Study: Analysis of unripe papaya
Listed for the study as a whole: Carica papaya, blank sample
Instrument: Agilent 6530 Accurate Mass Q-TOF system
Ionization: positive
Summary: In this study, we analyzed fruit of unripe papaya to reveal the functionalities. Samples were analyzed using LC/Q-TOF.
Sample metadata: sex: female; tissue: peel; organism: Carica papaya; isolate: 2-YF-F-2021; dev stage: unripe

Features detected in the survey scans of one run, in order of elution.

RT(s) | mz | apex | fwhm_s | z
120 | 206.102 | 1.7e3 | 2 | -
120 | 114.053 | 1.6e3 | 12 | -
120 | 379.092 | 1.5e3 | 2 | -
120 | 199.525 | 1.5e3 | 4 | -
120 | 288.061 | 1.4e3 | 5 | -
120 | 146.078 | 1.4e3 | 6 | -
120 | 392.036 | 1.2e3 | 3 | -
120 | 577.106 | 2.7e3 | 6 | -
120 | 281.063 | 2.1e3 | 1 | -
120 | 271.071 | 1.6e3 | 1 | -
120 | 277.001 | 3.1e3 | 7 | -
120 | 279.147 | 2.9e3 | 3 | -
120 | 370.585 | 2.5e3 | 5 | -
120 | 198.970 | 2.1e3 | 2 | -
120 | 712.201 | 1.9e3 | 4 | -
120 | 100.075 | 1.8e3 | 5 | -
120 | 168.064 | 1.5e3 | 7 | -
120 | 157.967 | 1.3e3 | 3 | -
120 | 194.080 | 1.3e3 | 2 | -
121 | 837.133 | 2.6e3 | 5 | 1
121 | 115.038 | 2.1e3 | 6 | -
121 | 392.040 | 1.5e3 | 6 | -
121 | 144.065 | 1.4e3 | 10 | -
121 | 275.008 | 1.4e3 | 10 | -
121 | 109.028 | 2.6e3 | 7 | -
121 | 61.040 | 1.5e3 | 4 | -
121 | 187.101 | 1.4e3 | 2 | -
121 | 117.099 | 2.9e3 | 3 | -
121 | 396.035 | 2.7e3 | 7 | -
121 | 739.158 | 2.7e3 | 6 | 1
121 | 189.087 | 2.6e3 | 5 | -
121 | 307.101 | 2.2e3 | 7 | -
121 | 186.075 | 1.6e3 | 8 | -
122 | 371.079 | 2.5e3 | 3 | -
122 | 206.105 | 1.9e3 | 2 | -
122 | 146.051 | 1.3e3 | 5 | -
122 | 290.066 | 2.2e3 | 2 | -
122 | 126.952 | 1.9e3 | 7 | -
122 | 234.099 | 1.8e3 | 1 | -
122 | 443.044 | 1.8e3 | 8 | -
122 | 218.101 | 1.6e3 | 4 | -
122 | 161.093 | 3.1e3 | 5 | -
122 | 122.055 | 2.1e3 | 2 | -
123 | 205.104 | 2.7e3 | 2 | -
123 | 140.061 | 2.1e3 | 6 | -
123 | 458.185 | 1.9e3 | 3 | -
123 | 114.950 | 1.6e3 | 4 | -
123 | 112.963 | 1.3e3 | 4 | -
123 | 140.956 | 2.8e3 | 4 | -
123 | 154.975 | 1.7e3 | 4 | -
124 | 130.973 | 2.6e3 | 5 | -
124 | 175.011 | 1.3e3 | 3 | -
124 | 162.078 | 1.4e3 | 2 | -
125 | 156.972 | 1.3e3 | 8 | -
125 | 260.110 | 1.2e3 | 5 | -
125 | 182.981 | 2.2e3 | 5 | -
125 | 279.148 | 1.5e3 | 2 | -
125 | 332.967 | 1.4e3 | 2 | -
125 | 495.015 | 1.8e3 | 2 | -
125 | 98.059 | 1.3e3 | 5 | -
125 | 231.989 | 1.5e3 | 8 | -
125 | 191.103 | 1.3e3 | 2 | -
126 | 186.968 | 2.9e3 | 2 | -
126 | 231.993 | 1.8e3 | 2 | -
126 | 139.969 | 1.3e3 | 7 | -
126 | 219.095 | 1.3e3 | 3 | -
126 | 158.081 | 2.4e3 | 8 | -
126 | 156.979 | 1.3e3 | 4 | -
127 | 157.097 | 2.0e3 | 6 | -
127 | 275.157 | 1.3e3 | 7 | -
127 | 133.095 | 2.7e3 | 4 | -
127 | 301.139 | 1.8e3 | 9 | -
128 | 132.120 | 3.0e3 | 6 | -
128 | 115.089 | 2.5e3 | 5 | -
128 | 320.152 | 1.7e3 | 9 | -
128 | 112.959 | 2.1e3 | 3 | -
129 | 253.117 | 2.7e3 | 10 | -
129 | 127.041 | 1.4e3 | 3 | -
129 | 129.969 | 1.2e3 | 3 | -
129 | 186.963 | 1.9e3 | 8 | -
129 | 348.070 | 1.9e3 | 8 | -
130 | 200.002 | 1.9e3 | 5 | -
130 | 148.063 | 1.6e3 | 3 | -
130 | 143.960 | 1.4e3 | 13 | -
130 | 147.066 | 1.6e3 | 2 | -
130 | 143.036 | 1.5e3 | 3 | -
131 | 129.054 | 1.3e3 | 5 | -
131 | 99.967 | 1.5e3 | 7 | -
131 | 175.016 | 1.4e3 | 10 | -
131 | 330.142 | 1.4e3 | 2 | -
131 | 189.124 | 1.4e3 | 2 | -
131 | 126.964 | 1.5e3 | 8 | -
131 | 307.148 | 1.3e3 | 7 | -
132 | 445.187 | 1.5e3 | 4 | -
132 | 125.967 | 1.5e3 | 2 | -
132 | 193.070 | 1.4e3 | 7 | -
132 | 137.964 | 1.3e3 | 16 | -
132 | 231.989 | 1.2e3 | 1 | -
132 | 238.035 | 1.3e3 | 6 | -
132 | 172.973 | 1.3e3 | 2 | -
